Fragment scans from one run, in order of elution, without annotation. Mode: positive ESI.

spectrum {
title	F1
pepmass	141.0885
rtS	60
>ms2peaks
95.0505 -> 9
95.0850 -> 7
97.0641 -> 100
105.0709 -> 6
106.0270 -> 7
109.0430 -> 10
118.0478 -> 13
125.0449 -> 5
126.0385 -> 9
141.0922 -> 37
}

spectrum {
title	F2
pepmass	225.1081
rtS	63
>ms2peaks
114.9513 -> 5
138.9651 -> 5
154.0356 -> 4
179.0522 -> 4
179.0842 -> 3
180.0371 -> 3
182.1134 -> 4
206.0786 -> 4
207.0574 -> 3
225.1095 -> 100
}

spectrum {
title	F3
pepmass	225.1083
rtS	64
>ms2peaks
95.0844 -> 7
126.0562 -> 9
151.0670 -> 7
162.0532 -> 6
165.1177 -> 6
180.0630 -> 6
207.0995 -> 13
207.1461 -> 7
214.0218 -> 7
225.1081 -> 100
}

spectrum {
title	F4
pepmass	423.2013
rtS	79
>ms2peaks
171.0751 -> 6
192.9987 -> 6
223.0933 -> 100
224.0954 -> 11
225.1094 -> 75
239.0589 -> 6
291.0517 -> 6
291.0832 -> 11
351.0964 -> 8
377.0083 -> 6
}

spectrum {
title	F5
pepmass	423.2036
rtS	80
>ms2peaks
168.0641 -> 11
199.0724 -> 10
213.0472 -> 13
223.0941 -> 100
224.0988 -> 20
225.1080 -> 69
227.0911 -> 13
270.0629 -> 11
280.0480 -> 10
282.9352 -> 8
}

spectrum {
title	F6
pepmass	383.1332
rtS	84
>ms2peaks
183.0991 -> 20
196.1083 -> 8
215.0959 -> 8
223.0929 -> 19
224.0955 -> 15
250.0884 -> 9
300.0791 -> 12
348.1242 -> 11
365.6704 -> 8
383.1274 -> 100
}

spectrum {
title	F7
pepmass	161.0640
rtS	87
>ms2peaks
115.0345 -> 9
129.0406 -> 6
138.0498 -> 12
139.0522 -> 24
141.0326 -> 6
148.0571 -> 10
152.0611 -> 8
153.0888 -> 7
161.0648 -> 100
}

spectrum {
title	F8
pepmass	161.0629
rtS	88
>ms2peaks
84.9648 -> 9
118.0447 -> 7
135.0501 -> 10
139.0497 -> 20
145.1210 -> 8
146.9987 -> 10
147.0486 -> 18
148.0294 -> 9
158.0166 -> 8
161.0645 -> 100
}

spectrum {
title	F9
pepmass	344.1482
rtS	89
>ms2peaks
110.0671 -> 6
132.0580 -> 6
165.0102 -> 8
181.0495 -> 8
211.0730 -> 31
212.0800 -> 6
240.0534 -> 7
285.1119 -> 11
342.1843 -> 8
344.1505 -> 100
}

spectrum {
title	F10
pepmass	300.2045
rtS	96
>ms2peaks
89.0589 -> 28
122.0358 -> 9
133.0841 -> 28
135.0530 -> 8
137.0590 -> 67
153.0918 -> 9
177.1110 -> 27
217.0811 -> 10
252.0887 -> 8
283.1747 -> 100
}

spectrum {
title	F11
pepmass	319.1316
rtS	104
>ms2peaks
116.0691 -> 12
135.0433 -> 5
200.1009 -> 15
231.0697 -> 5
259.1139 -> 9
260.1166 -> 5
282.1821 -> 6
300.1952 -> 6
303.1379 -> 7
319.1341 -> 100
}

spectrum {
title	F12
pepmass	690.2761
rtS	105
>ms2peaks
211.0734 -> 15
225.0861 -> 8
242.0935 -> 6
263.1027 -> 5
285.1143 -> 5
290.2525 -> 5
344.1509 -> 100
345.1508 -> 37
369.1178 -> 10
397.6935 -> 5
}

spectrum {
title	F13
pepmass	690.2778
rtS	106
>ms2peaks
185.0304 -> 6
211.0760 -> 11
231.0762 -> 6
245.1099 -> 6
286.1266 -> 4
344.1495 -> 100
345.1520 -> 19
345.2095 -> 5
501.1567 -> 4
520.1989 -> 5
}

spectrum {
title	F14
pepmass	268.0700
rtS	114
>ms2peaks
85.0232 -> 55
113.0628 -> 50
116.0767 -> 61
127.0572 -> 55
137.9858 -> 52
167.1038 -> 50
175.1029 -> 48
206.0431 -> 48
209.0829 -> 84
223.1154 -> 100
}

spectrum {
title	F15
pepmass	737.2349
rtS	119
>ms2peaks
153.0584 -> 10
185.0798 -> 24
201.0744 -> 10
397.1564 -> 14
498.1509 -> 100
498.6527 -> 46
499.1514 -> 10
501.1578 -> 17
502.1452 -> 10
517.1150 -> 22
}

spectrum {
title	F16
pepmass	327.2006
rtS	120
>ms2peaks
89.0593 -> 88
133.0849 -> 100
134.0918 -> 14
177.1127 -> 36
221.1427 -> 10
268.0646 -> 17
325.1304 -> 10
325.1646 -> 27
325.1999 -> 12
327.2030 -> 89
}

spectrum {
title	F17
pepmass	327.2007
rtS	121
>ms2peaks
89.0603 -> 82
133.0854 -> 65
134.0849 -> 6
177.1107 -> 21
178.1134 -> 6
239.1492 -> 11
283.1694 -> 6
293.0889 -> 5
325.1598 -> 13
327.2030 -> 100
}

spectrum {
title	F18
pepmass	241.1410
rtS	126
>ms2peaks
82.0652 -> 4
109.1014 -> 6
123.0792 -> 4
126.0538 -> 9
155.1055 -> 5
173.1205 -> 6
186.0511 -> 5
197.1225 -> 4
207.1349 -> 5
241.1394 -> 100
}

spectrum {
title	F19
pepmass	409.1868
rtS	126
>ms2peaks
143.0718 -> 4
201.0396 -> 4
278.1570 -> 6
281.1630 -> 5
307.1151 -> 4
355.1976 -> 5
365.1465 -> 4
391.1907 -> 30
407.1945 -> 6
409.1851 -> 100
}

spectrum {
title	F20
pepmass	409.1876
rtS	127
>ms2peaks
166.0917 -> 5
209.0811 -> 6
293.1408 -> 4
365.1510 -> 5
368.2226 -> 6
387.6766 -> 5
391.1931 -> 37
392.1964 -> 12
407.2066 -> 6
409.1913 -> 100
}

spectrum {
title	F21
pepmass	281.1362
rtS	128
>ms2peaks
118.0554 -> 7
136.1076 -> 8
153.0586 -> 9
159.0327 -> 7
165.0459 -> 7
165.0692 -> 7
195.1006 -> 8
263.1053 -> 9
279.1183 -> 15
281.1350 -> 100
}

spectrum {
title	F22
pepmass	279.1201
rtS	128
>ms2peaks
82.0273 -> 4
99.0735 -> 4
149.0570 -> 4
155.0905 -> 5
182.0093 -> 4
197.0438 -> 4
204.0748 -> 7
243.0592 -> 4
263.1308 -> 4
279.1202 -> 100
}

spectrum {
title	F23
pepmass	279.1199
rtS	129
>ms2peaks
119.0358 -> 2
135.1172 -> 2
136.0581 -> 4
161.1361 -> 2
211.1270 -> 2
212.0445 -> 2
230.0429 -> 3
262.1779 -> 2
273.0214 -> 3
279.1186 -> 100
}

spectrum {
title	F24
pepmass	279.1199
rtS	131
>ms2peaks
87.0444 -> 1
101.0560 -> 1
120.0801 -> 2
138.0444 -> 2
201.0043 -> 1
208.0592 -> 2
221.1148 -> 2
230.0488 -> 1
231.9284 -> 1
279.1200 -> 100
}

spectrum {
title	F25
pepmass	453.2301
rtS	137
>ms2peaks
168.0724 -> 7
267.1553 -> 6
373.2195 -> 4
389.0951 -> 5
409.1541 -> 11
410.1807 -> 6
435.2196 -> 20
436.2206 -> 5
451.2067 -> 13
453.2292 -> 100
}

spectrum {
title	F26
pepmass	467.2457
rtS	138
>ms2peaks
137.0564 -> 1
234.0750 -> 1
240.1337 -> 1
267.1542 -> 2
279.1281 -> 1
281.1355 -> 1
387.0889 -> 1
449.1974 -> 2
465.1859 -> 2
467.2442 -> 100
}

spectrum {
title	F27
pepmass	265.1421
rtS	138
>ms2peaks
95.0495 -> 22
137.1032 -> 14
147.0826 -> 17
229.1069 -> 18
231.1396 -> 16
237.0230 -> 17
244.0817 -> 21
247.0652 -> 25
250.1377 -> 15
265.1387 -> 100
}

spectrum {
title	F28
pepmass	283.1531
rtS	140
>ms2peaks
172.0784 -> 6
185.0904 -> 6
207.1014 -> 7
223.1090 -> 5
247.1264 -> 6
251.0920 -> 7
259.0492 -> 6
265.1349 -> 11
281.1276 -> 7
283.1511 -> 100
}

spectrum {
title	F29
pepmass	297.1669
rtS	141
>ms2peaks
143.1056 -> 17
146.0598 -> 13
147.0738 -> 9
149.0601 -> 22
191.1075 -> 11
235.0969 -> 9
250.0788 -> 9
261.1089 -> 10
295.1534 -> 23
297.1674 -> 100
}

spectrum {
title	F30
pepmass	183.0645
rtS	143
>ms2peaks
95.0503 -> 46
123.0432 -> 100
140.0436 -> 24
153.0550 -> 17
154.0620 -> 18
155.0354 -> 12
155.0711 -> 74
160.0755 -> 12
170.0560 -> 28
183.0630 -> 93
}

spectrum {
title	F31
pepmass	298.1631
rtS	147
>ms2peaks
97.1008 -> 10
115.0395 -> 12
138.0697 -> 8
181.0554 -> 8
184.0029 -> 10
269.0686 -> 12
279.1548 -> 9
281.1400 -> 12
282.1850 -> 11
298.1658 -> 100
}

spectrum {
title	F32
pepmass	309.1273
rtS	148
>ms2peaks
211.0745 -> 23
234.0855 -> 16
248.0828 -> 5
249.0929 -> 3
263.1053 -> 5
279.1250 -> 3
291.1003 -> 6
307.1223 -> 7
307.1487 -> 8
309.1310 -> 100
}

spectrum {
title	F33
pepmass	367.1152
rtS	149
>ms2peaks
121.0597 -> 5
233.0655 -> 4
234.1227 -> 10
237.0871 -> 5
282.1498 -> 4
289.1046 -> 6
289.2918 -> 4
298.1120 -> 4
365.1884 -> 4
367.1167 -> 100
}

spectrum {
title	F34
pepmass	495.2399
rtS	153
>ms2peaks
113.0723 -> 3
151.0801 -> 3
167.0760 -> 3
267.1565 -> 11
324.1625 -> 3
412.1792 -> 2
437.2313 -> 6
438.2363 -> 3
468.8343 -> 2
495.2411 -> 100
}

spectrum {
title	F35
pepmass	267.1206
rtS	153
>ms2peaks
128.0586 -> 9
129.0682 -> 10
159.0798 -> 18
187.0733 -> 13
189.0883 -> 12
204.0754 -> 13
219.1024 -> 8
249.1121 -> 100
250.1149 -> 27
267.1184 -> 12
}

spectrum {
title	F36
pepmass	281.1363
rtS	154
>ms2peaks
89.0611 -> 8
119.0864 -> 6
123.0424 -> 12
152.0311 -> 6
167.0693 -> 9
185.0591 -> 6
209.0813 -> 6
211.0483 -> 8
218.1378 -> 8
281.1347 -> 100
}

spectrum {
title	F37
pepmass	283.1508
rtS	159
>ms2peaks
99.0409 -> 12
101.0606 -> 12
123.0406 -> 100
167.0657 -> 15
172.1339 -> 9
183.0966 -> 10
225.1082 -> 23
238.1878 -> 22
267.1718 -> 14
283.1494 -> 84
}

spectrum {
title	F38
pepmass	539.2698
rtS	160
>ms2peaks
181.0476 -> 12
263.1217 -> 6
266.1303 -> 7
279.1216 -> 9
281.1414 -> 5
283.1514 -> 9
293.1339 -> 6
481.2649 -> 8
537.3009 -> 8
539.2683 -> 100
}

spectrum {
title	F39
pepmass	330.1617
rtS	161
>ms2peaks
137.0609 -> 8
137.0935 -> 10
151.0796 -> 12
220.0926 -> 8
263.0829 -> 10
271.0959 -> 9
277.1308 -> 11
308.1411 -> 13
313.1421 -> 8
330.1614 -> 100
}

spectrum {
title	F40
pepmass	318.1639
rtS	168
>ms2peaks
137.0615 -> 3
153.0579 -> 3
183.0998 -> 4
261.0383 -> 4
271.0932 -> 3
281.1311 -> 3
294.1451 -> 4
315.6613 -> 3
316.1597 -> 19
318.1657 -> 100
}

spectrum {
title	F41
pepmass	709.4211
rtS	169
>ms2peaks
89.0594 -> 27
133.0837 -> 65
177.1096 -> 42
221.1373 -> 14
233.1399 -> 20
239.1496 -> 13
265.1617 -> 9
295.1743 -> 12
409.2212 -> 10
709.4268 -> 100
}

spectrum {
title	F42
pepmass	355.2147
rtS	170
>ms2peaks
89.0600 -> 76
116.9862 -> 11
133.0853 -> 100
137.0565 -> 23
145.0851 -> 13
177.1130 -> 18
260.1399 -> 12
353.1587 -> 30
353.1908 -> 36
355.2097 -> 30
}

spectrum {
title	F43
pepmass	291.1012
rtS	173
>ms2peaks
197.0618 -> 6
202.0767 -> 12
210.0669 -> 6
215.0866 -> 6
245.0981 -> 14
246.0959 -> 6
263.1074 -> 35
264.1122 -> 7
273.0905 -> 9
291.1013 -> 100
}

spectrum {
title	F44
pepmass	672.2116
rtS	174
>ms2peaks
211.0773 -> 8
291.1013 -> 10
309.1113 -> 8
327.1230 -> 8
346.0953 -> 44
349.1036 -> 100
350.1043 -> 13
509.1545 -> 50
509.6561 -> 26
510.1573 -> 14
}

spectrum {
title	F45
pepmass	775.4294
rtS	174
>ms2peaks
89.0571 -> 1
178.1134 -> 1
284.1292 -> 1
311.0590 -> 1
311.1376 -> 1
319.0935 -> 1
439.2379 -> 1
712.6037 -> 1
771.4650 -> 1
775.4293 -> 100
}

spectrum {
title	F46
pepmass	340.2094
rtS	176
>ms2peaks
80.0541 -> 14
89.0590 -> 75
90.0633 -> 6
102.0681 -> 22
111.0735 -> 8
124.0820 -> 9
133.0854 -> 100
134.0866 -> 7
155.0993 -> 22
177.1095 -> 24
}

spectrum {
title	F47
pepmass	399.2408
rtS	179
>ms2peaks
89.0605 -> 100
101.0587 -> 22
133.0869 -> 48
167.0699 -> 33
177.1137 -> 44
205.0857 -> 17
217.0848 -> 21
271.0628 -> 16
327.2056 -> 17
397.1884 -> 22
}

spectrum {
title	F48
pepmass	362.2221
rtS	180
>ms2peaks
80.0542 -> 23
89.0600 -> 99
102.0697 -> 18
133.0854 -> 100
146.0933 -> 18
155.0990 -> 25
167.0685 -> 11
175.0973 -> 9
177.1110 -> 29
199.1251 -> 12
}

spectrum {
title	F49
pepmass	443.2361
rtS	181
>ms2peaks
89.0603 -> 6
133.0854 -> 3
177.1112 -> 3
393.2100 -> 3
432.7485 -> 3
437.2348 -> 2
440.2264 -> 6
440.7276 -> 14
441.2322 -> 5
443.2350 -> 100
}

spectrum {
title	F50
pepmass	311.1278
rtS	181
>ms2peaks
165.0683 -> 12
183.0794 -> 8
211.0752 -> 100
212.0807 -> 14
225.0914 -> 21
253.0839 -> 34
269.1148 -> 7
309.1426 -> 7
309.1677 -> 15
311.1296 -> 53
}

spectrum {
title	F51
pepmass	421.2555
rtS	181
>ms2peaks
89.0604 -> 94
133.0855 -> 100
145.0836 -> 17
177.1102 -> 34
183.1140 -> 20
189.1138 -> 18
214.1278 -> 18
225.0743 -> 18
371.2264 -> 25
419.2104 -> 18
}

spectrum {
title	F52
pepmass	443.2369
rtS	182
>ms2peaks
89.0628 -> 3
171.0679 -> 3
210.1136 -> 3
275.1487 -> 4
349.1724 -> 5
393.1953 -> 4
440.2232 -> 12
440.7256 -> 16
441.2315 -> 11
443.2341 -> 100
}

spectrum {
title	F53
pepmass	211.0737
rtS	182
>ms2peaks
83.0495 -> 12
121.0986 -> 12
151.1076 -> 10
152.0891 -> 10
153.0656 -> 14
157.0889 -> 10
181.0611 -> 11
201.0415 -> 11
209.0899 -> 16
211.0747 -> 100
}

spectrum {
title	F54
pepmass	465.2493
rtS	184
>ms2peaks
89.0598 -> 3
133.0867 -> 3
307.0932 -> 2
393.2097 -> 2
449.2462 -> 2
454.2597 -> 6
462.2412 -> 17
462.7410 -> 16
463.2390 -> 7
465.2489 -> 100
}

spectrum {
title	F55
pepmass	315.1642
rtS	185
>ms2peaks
107.0491 -> 100
108.0538 -> 6
133.0650 -> 76
134.0681 -> 8
149.0580 -> 9
177.0885 -> 7
191.1043 -> 17
225.0928 -> 10
259.1991 -> 6
297.1590 -> 8
}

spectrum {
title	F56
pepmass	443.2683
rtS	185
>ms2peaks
89.0597 -> 28
101.0581 -> 13
133.0845 -> 100
177.1146 -> 14
205.1295 -> 8
214.1366 -> 12
263.1219 -> 10
435.7356 -> 10
441.2089 -> 12
441.2448 -> 10
}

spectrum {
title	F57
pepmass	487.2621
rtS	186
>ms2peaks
89.0596 -> 6
133.0878 -> 4
177.1113 -> 3
291.1597 -> 3
476.2738 -> 4
476.7675 -> 2
484.2529 -> 23
484.7519 -> 16
485.2580 -> 9
487.2625 -> 100
}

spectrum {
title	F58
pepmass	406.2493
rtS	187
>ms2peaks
80.0578 -> 10
89.0597 -> 62
102.0675 -> 30
124.0800 -> 21
133.0852 -> 100
155.0995 -> 33
177.1112 -> 79
181.0441 -> 13
199.1292 -> 22
221.1395 -> 17
}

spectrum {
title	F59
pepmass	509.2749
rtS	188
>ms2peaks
89.0595 -> 6
133.0845 -> 6
181.0485 -> 46
182.0503 -> 5
343.1013 -> 8
498.2820 -> 8
506.2659 -> 19
506.7716 -> 19
507.2632 -> 7
509.2735 -> 100
}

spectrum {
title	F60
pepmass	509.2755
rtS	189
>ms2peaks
89.0605 -> 7
133.0867 -> 9
181.0483 -> 23
343.1033 -> 4
498.2951 -> 5
498.7905 -> 3
506.2663 -> 26
506.7697 -> 14
507.2629 -> 5
509.2746 -> 100
}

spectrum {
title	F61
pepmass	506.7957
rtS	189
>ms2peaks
89.0602 -> 20
133.0847 -> 24
177.1132 -> 11
181.0487 -> 100
182.0512 -> 15
325.0894 -> 13
449.2449 -> 11
481.2582 -> 14
498.2909 -> 21
505.2371 -> 23
}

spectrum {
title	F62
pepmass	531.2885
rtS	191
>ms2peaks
89.0618 -> 3
133.0855 -> 6
305.1438 -> 3
481.2627 -> 3
520.2924 -> 7
520.8023 -> 6
528.2808 -> 25
528.7841 -> 10
529.2827 -> 9
531.2888 -> 100
}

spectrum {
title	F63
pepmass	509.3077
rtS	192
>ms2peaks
87.0428 -> 16
89.0601 -> 97
101.0603 -> 11
133.0851 -> 100
134.0874 -> 12
145.0825 -> 12
177.1125 -> 64
181.0521 -> 12
221.1374 -> 15
507.2508 -> 10
}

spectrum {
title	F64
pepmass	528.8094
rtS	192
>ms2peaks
89.0590 -> 61
133.0879 -> 51
299.1472 -> 72
305.1428 -> 35
393.2057 -> 39
520.2963 -> 100
520.7974 -> 81
526.2723 -> 34
527.2244 -> 38
527.2925 -> 39
}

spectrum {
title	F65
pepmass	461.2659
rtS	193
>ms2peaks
89.0598 -> 100
124.0786 -> 13
133.0853 -> 52
166.0893 -> 35
177.1098 -> 43
188.1028 -> 34
210.1182 -> 18
221.1429 -> 13
232.1260 -> 15
254.1422 -> 14
}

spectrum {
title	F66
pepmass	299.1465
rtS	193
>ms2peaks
107.0513 -> 3
142.1211 -> 2
145.0974 -> 2
151.0716 -> 2
158.0927 -> 2
197.0799 -> 1
282.1841 -> 1
283.1563 -> 2
283.1828 -> 2
299.1455 -> 100
}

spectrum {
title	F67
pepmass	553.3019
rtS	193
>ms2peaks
133.0881 -> 4
177.1129 -> 4
299.1426 -> 3
542.3096 -> 11
542.8092 -> 7
550.2930 -> 28
550.7983 -> 11
551.2355 -> 4
551.3074 -> 10
553.2997 -> 100
}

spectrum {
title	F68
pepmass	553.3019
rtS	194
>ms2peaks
234.0762 -> 3
313.1736 -> 3
542.3063 -> 8
542.8071 -> 4
550.2927 -> 18
550.7929 -> 14
551.2129 -> 4
551.2883 -> 11
551.7966 -> 3
553.3023 -> 100
}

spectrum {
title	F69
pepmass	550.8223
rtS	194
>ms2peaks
133.0872 -> 46
177.1149 -> 66
289.1352 -> 30
335.1630 -> 34
393.2077 -> 33
525.3022 -> 34
542.3113 -> 40
542.8198 -> 41
549.2375 -> 100
549.2970 -> 88
}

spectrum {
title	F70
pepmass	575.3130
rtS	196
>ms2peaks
89.0619 -> 7
133.0873 -> 4
537.2927 -> 3
564.3255 -> 8
564.8159 -> 7
565.3218 -> 3
572.3078 -> 16
572.8144 -> 6
573.2994 -> 5
575.3146 -> 100
}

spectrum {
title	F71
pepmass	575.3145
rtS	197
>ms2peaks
89.0585 -> 9
133.0853 -> 16
177.1086 -> 6
201.1108 -> 6
564.3177 -> 9
564.8343 -> 11
572.3044 -> 28
572.8157 -> 15
573.3084 -> 11
575.3158 -> 100
}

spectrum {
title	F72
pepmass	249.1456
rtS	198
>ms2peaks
105.0687 -> 6
133.0620 -> 14
135.0788 -> 6
146.9943 -> 7
150.0987 -> 7
159.1332 -> 7
177.0863 -> 7
207.0676 -> 7
223.0316 -> 10
249.1469 -> 100
}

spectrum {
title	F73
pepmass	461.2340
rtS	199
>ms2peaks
89.0598 -> 4
152.0348 -> 3
220.0950 -> 3
221.0901 -> 2
353.1663 -> 3
359.1354 -> 3
415.2233 -> 4
459.1742 -> 4
459.2316 -> 4
461.2337 -> 100
}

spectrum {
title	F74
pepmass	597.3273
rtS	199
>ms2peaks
133.0850 -> 11
343.1762 -> 7
586.3347 -> 10
586.8360 -> 12
587.3370 -> 7
594.3191 -> 33
594.8218 -> 12
595.2503 -> 6
595.3384 -> 20
597.3290 -> 100
}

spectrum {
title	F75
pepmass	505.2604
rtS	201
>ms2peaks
133.0990 -> 2
177.1157 -> 2
277.1463 -> 2
289.1493 -> 2
333.1124 -> 3
459.2596 -> 2
502.2080 -> 2
502.2921 -> 2
503.2491 -> 7
505.2604 -> 100
}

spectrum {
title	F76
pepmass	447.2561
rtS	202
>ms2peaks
189.1541 -> 5
232.1675 -> 4
241.1304 -> 4
247.0835 -> 4
357.6707 -> 4
393.1966 -> 5
429.2088 -> 26
430.2078 -> 5
445.2365 -> 32
447.2574 -> 100
}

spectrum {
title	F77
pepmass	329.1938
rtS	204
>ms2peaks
139.0766 -> 6
151.1113 -> 6
155.1106 -> 8
165.0574 -> 11
178.0703 -> 6
211.0747 -> 6
222.0992 -> 6
291.1969 -> 7
309.2054 -> 7
329.1935 -> 100
}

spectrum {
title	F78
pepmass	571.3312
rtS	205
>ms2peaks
89.0606 -> 64
133.0853 -> 81
144.0767 -> 36
166.0911 -> 28
177.1111 -> 52
184.0733 -> 100
188.1033 -> 21
210.1158 -> 35
232.1278 -> 29
254.1411 -> 23
}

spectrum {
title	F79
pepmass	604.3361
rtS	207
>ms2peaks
89.0613 -> 9
177.1056 -> 4
232.1310 -> 7
254.1454 -> 5
593.3423 -> 4
593.8519 -> 5
601.3294 -> 10
601.8657 -> 11
602.3558 -> 10
604.3355 -> 100
}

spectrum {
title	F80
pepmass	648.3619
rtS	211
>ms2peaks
89.0593 -> 7
133.0865 -> 7
335.1259 -> 8
337.1419 -> 23
338.1481 -> 7
637.3674 -> 8
645.3533 -> 11
645.8826 -> 19
646.3846 -> 18
648.3621 -> 100
}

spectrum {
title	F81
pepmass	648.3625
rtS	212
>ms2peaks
89.0592 -> 20
133.0845 -> 16
177.1110 -> 14
221.1403 -> 16
243.1496 -> 13
335.1178 -> 11
337.1410 -> 45
645.8790 -> 20
646.3669 -> 8
648.3638 -> 100
}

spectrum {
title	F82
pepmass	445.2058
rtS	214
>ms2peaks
80.0529 -> 6
89.0612 -> 17
133.0851 -> 19
146.0927 -> 5
174.0800 -> 5
177.1106 -> 15
275.1099 -> 6
411.2263 -> 5
443.2235 -> 75
445.2057 -> 100
}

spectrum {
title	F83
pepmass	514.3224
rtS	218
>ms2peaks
89.0616 -> 11
215.1270 -> 100
216.1300 -> 11
259.1520 -> 11
303.1810 -> 10
479.2799 -> 19
480.2903 -> 8
497.2985 -> 26
512.2633 -> 6
514.3227 -> 31
}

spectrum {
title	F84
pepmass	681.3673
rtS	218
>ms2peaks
181.0522 -> 2
239.0257 -> 1
298.1454 -> 2
347.1964 -> 2
351.2108 -> 4
476.2202 -> 2
661.3912 -> 1
679.2216 -> 2
679.3180 -> 2
681.3676 -> 100
}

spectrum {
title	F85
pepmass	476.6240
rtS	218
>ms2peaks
89.0593 -> 93
102.0673 -> 42
124.0811 -> 20
133.0847 -> 100
146.0935 -> 24
155.0987 -> 28
177.1112 -> 47
190.1207 -> 11
199.1259 -> 20
474.2430 -> 34
}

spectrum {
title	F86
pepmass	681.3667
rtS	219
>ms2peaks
177.1116 -> 2
210.0756 -> 1
351.2162 -> 4
406.1482 -> 2
493.2548 -> 3
633.2317 -> 2
679.3204 -> 3
679.3580 -> 5
679.3993 -> 3
681.3656 -> 100
}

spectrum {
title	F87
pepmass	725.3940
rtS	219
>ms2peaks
184.0780 -> 1
303.1136 -> 1
347.2142 -> 1
374.6843 -> 1
537.2864 -> 1
561.7725 -> 1
721.4424 -> 2
722.4454 -> 3
723.3699 -> 2
725.3931 -> 100
}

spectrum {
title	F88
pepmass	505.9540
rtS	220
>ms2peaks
80.0541 -> 22
89.0597 -> 56
102.0704 -> 18
124.0820 -> 17
133.0842 -> 100
146.0936 -> 18
155.0986 -> 35
177.1118 -> 69
199.1276 -> 15
221.1333 -> 20
}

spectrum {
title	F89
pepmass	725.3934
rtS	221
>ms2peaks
211.0775 -> 1
260.1607 -> 2
273.0679 -> 1
281.0357 -> 1
537.2925 -> 2
722.3675 -> 3
722.4486 -> 1
723.3304 -> 2
723.3819 -> 3
725.3929 -> 100
}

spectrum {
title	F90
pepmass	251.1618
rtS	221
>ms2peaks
85.0685 -> 5
95.0904 -> 7
121.0614 -> 4
167.0196 -> 4
167.1401 -> 7
178.0673 -> 4
203.0895 -> 4
209.1199 -> 4
249.1460 -> 6
251.1634 -> 100
}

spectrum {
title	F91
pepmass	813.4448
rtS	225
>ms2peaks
133.0841 -> 1
215.1253 -> 1
625.3449 -> 1
809.4078 -> 1
809.4945 -> 3
810.4865 -> 1
811.3556 -> 1
811.4017 -> 1
811.4785 -> 1
813.4446 -> 100
}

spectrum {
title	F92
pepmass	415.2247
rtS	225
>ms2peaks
121.0991 -> 3
165.1291 -> 3
171.0998 -> 3
189.1109 -> 3
215.1285 -> 3
233.0735 -> 3
330.1627 -> 3
330.6650 -> 3
413.2150 -> 16
415.2289 -> 100
}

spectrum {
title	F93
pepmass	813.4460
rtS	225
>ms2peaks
215.1272 -> 2
365.1301 -> 1
625.3333 -> 2
792.4692 -> 1
809.4066 -> 1
809.4395 -> 2
809.4935 -> 2
811.4443 -> 2
811.4927 -> 1
813.4456 -> 100
}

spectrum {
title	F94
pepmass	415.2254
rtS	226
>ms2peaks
89.0611 -> 7
109.0675 -> 4
167.0760 -> 4
189.1132 -> 6
215.1257 -> 10
299.1458 -> 4
303.1743 -> 6
397.1930 -> 5
413.2170 -> 38
415.2268 -> 100
}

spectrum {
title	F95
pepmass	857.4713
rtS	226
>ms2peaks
89.0601 -> 1
465.2421 -> 1
669.3573 -> 1
836.5000 -> 1
853.5146 -> 2
854.4734 -> 2
854.5174 -> 1
855.4302 -> 1
855.4799 -> 1
857.4724 -> 100
}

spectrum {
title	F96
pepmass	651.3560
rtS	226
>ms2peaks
184.0743 -> 3
241.0819 -> 1
437.2448 -> 1
453.2487 -> 1
463.2505 -> 3
602.7781 -> 1
648.3407 -> 1
649.3040 -> 2
649.3536 -> 6
651.3564 -> 100
}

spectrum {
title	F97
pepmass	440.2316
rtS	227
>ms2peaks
89.0606 -> 21
133.0840 -> 23
215.1272 -> 21
420.2337 -> 9
437.2520 -> 10
437.2841 -> 19
437.7266 -> 30
438.2211 -> 12
438.2912 -> 14
440.2307 -> 100
}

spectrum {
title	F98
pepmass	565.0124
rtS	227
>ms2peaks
89.0604 -> 71
133.0842 -> 100
146.0932 -> 33
155.0996 -> 47
177.1083 -> 75
199.1252 -> 40
221.1364 -> 47
562.2944 -> 63
563.3002 -> 86
563.3560 -> 56
}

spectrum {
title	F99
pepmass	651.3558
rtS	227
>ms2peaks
111.0790 -> 2
184.0727 -> 4
277.1413 -> 2
577.2149 -> 2
633.3495 -> 3
648.3223 -> 2
648.3436 -> 3
648.3715 -> 3
649.3505 -> 5
651.3557 -> 100
}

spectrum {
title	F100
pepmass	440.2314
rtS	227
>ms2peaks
125.0946 -> 9
133.0847 -> 14
215.1289 -> 28
229.1401 -> 15
423.2504 -> 10
437.2862 -> 10
437.7265 -> 25
438.2447 -> 10
438.2916 -> 11
440.2306 -> 100
}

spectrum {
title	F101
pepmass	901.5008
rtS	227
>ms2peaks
89.0582 -> 1
215.1255 -> 2
216.1352 -> 1
225.0766 -> 1
611.1957 -> 1
897.5411 -> 3
898.4246 -> 2
898.4732 -> 1
898.5515 -> 2
901.4962 -> 100
}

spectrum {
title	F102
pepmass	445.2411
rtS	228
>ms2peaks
143.1043 -> 4
144.0762 -> 5
235.0812 -> 4
273.1418 -> 6
340.1945 -> 4
363.1882 -> 5
405.6893 -> 4
429.1888 -> 5
443.2085 -> 6
445.2409 -> 100
}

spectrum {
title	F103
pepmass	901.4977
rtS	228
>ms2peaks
215.1263 -> 2
303.1788 -> 1
713.3854 -> 1
897.4866 -> 2
897.5304 -> 2
897.5716 -> 2
898.5066 -> 1
898.5808 -> 1
899.5035 -> 1
901.4971 -> 100
}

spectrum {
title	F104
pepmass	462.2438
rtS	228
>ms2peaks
89.0600 -> 7
101.0570 -> 5
215.1278 -> 18
216.1318 -> 6
374.1909 -> 9
442.2505 -> 15
459.2526 -> 55
459.7378 -> 18
460.2514 -> 31
462.2435 -> 100
}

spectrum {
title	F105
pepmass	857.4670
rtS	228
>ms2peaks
211.0721 -> 2
216.1291 -> 4
259.1558 -> 2
523.3281 -> 2
832.2308 -> 2
834.4444 -> 2
853.4391 -> 2
853.5110 -> 3
855.4822 -> 5
857.4711 -> 100
}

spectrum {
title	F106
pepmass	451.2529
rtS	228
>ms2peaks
177.1217 -> 14
189.1117 -> 27
197.1146 -> 14
199.1303 -> 15
215.1256 -> 38
333.1758 -> 14
391.1961 -> 14
442.2460 -> 37
449.2115 -> 35
449.2490 -> 100
}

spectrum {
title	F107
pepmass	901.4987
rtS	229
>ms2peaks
89.0590 -> 1
215.1283 -> 1
595.3176 -> 1
713.3841 -> 1
897.4525 -> 2
897.5369 -> 4
898.5441 -> 4
899.4645 -> 1
899.5131 -> 2
901.4970 -> 100
}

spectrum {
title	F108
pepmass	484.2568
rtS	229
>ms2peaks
79.0549 -> 4
89.0592 -> 5
215.1260 -> 9
442.7530 -> 4
464.2549 -> 5
464.7628 -> 4
481.2472 -> 27
481.7521 -> 7
482.2471 -> 8
484.2548 -> 100
}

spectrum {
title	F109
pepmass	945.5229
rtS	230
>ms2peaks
89.0621 -> 2
207.1042 -> 1
215.1284 -> 2
265.1627 -> 1
303.1848 -> 1
757.4191 -> 1
941.4861 -> 2
941.5618 -> 3
942.0599 -> 1
945.5223 -> 100
}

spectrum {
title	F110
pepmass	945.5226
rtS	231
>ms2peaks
177.1100 -> 1
215.1193 -> 1
215.1329 -> 1
216.1310 -> 1
757.4350 -> 1
941.4863 -> 1
941.5771 -> 4
943.5081 -> 1
943.5691 -> 2
945.5228 -> 100
}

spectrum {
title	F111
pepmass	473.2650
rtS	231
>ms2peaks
89.0593 -> 50
121.0742 -> 18
133.0847 -> 31
189.1093 -> 23
215.1262 -> 100
376.2122 -> 20
453.2658 -> 22
464.2587 -> 65
464.7581 -> 21
471.2556 -> 34
}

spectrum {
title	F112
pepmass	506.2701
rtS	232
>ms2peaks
189.1116 -> 6
215.1274 -> 15
486.2736 -> 12
486.7730 -> 9
495.2780 -> 4
503.2725 -> 38
503.7621 -> 22
504.2625 -> 15
504.2896 -> 14
506.2705 -> 100
}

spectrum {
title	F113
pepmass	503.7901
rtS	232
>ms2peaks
133.0860 -> 27
163.0278 -> 16
171.1006 -> 20
190.1148 -> 18
215.1262 -> 96
486.2759 -> 100
486.7727 -> 43
501.2765 -> 29
502.2372 -> 17
502.2861 -> 15
}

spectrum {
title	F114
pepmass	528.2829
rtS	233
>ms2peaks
89.0599 -> 7
215.1264 -> 19
251.0786 -> 4
291.1569 -> 4
437.2267 -> 4
508.2877 -> 13
525.2723 -> 17
525.7779 -> 16
526.2805 -> 10
528.2836 -> 100
}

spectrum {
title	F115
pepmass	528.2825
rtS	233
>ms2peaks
133.0844 -> 4
171.1021 -> 3
215.1294 -> 17
229.1446 -> 5
508.2856 -> 17
508.7899 -> 8
525.2725 -> 26
525.7773 -> 12
526.2905 -> 10
528.2825 -> 100
}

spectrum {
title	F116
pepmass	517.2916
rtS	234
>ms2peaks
89.0607 -> 33
133.0882 -> 22
189.1100 -> 22
215.1293 -> 100
216.1274 -> 13
376.2083 -> 16
508.2871 -> 27
508.7847 -> 17
509.2939 -> 13
514.2527 -> 15
}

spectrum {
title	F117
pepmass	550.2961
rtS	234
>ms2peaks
133.0851 -> 3
177.1115 -> 3
215.1284 -> 11
530.2978 -> 11
530.8004 -> 4
539.8030 -> 4
547.3035 -> 29
547.7961 -> 8
548.3198 -> 10
550.2956 -> 100
}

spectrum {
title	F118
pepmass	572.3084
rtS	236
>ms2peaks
133.0846 -> 5
177.1100 -> 4
215.1283 -> 14
229.1418 -> 6
552.3107 -> 15
552.8325 -> 4
569.2955 -> 12
569.8035 -> 7
570.2946 -> 5
572.3099 -> 100
}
